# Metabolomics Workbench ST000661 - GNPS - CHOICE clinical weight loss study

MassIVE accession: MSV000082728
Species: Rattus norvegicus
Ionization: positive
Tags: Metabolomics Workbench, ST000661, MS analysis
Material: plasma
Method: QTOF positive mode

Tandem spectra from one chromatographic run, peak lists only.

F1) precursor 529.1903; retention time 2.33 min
113.098:78 186.074:100

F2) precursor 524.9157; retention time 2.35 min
86.099:7 104.109:22 125.001:10 166.063:3 184.075:100 258.111:3 341.306:6 447.290:2 506.364:36 522.718:4

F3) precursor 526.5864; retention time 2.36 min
86.099:6 104.109:30 105.112:12 125.001:8 184.075:100 185.077:50 186.079:37 343.314:7 508.370:67 524.715:10

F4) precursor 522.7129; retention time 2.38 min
86.098:9 104.107:14 184.074:100 504.341:16 504.363:11 506.355:27

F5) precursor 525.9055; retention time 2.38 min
86.098:6 104.108:22 105.111:8 125.000:10 166.063:3 184.074:100 185.077:25 342.312:5 507.366:40 523.712:3

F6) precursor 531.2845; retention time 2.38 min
104.105:39 131.007:11 428.290:100 472.302:74

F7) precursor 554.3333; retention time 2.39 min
104.110:36 203.012:100 323.228:63 502.800:52 537.219:27

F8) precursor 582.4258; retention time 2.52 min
104.109:3 184.074:13 506.365:6 524.374:100 582.425:10

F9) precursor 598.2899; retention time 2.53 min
104.109:14 163.117:4 203.142:2 219.175:65 403.037:3 506.302:5 517.026:2 538.226:15 538.257:4 598.292:100

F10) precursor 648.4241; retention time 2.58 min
184.074:27 337.029:7 393.090:6 469.118:4 525.185:9 581.250:18 619.170:9 630.155:3 637.310:4 648.426:100

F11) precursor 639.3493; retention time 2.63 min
337.023:4 338.029:5 339.031:4 394.092:4 395.095:5 471.126:3 526.186:11 527.189:23 582.249:25 583.252:100

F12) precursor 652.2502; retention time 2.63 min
133.087:13 184.071:36 337.023:32 395.100:21 463.004:33 470.119:13 527.196:22 582.247:23 583.252:100 601.092:14
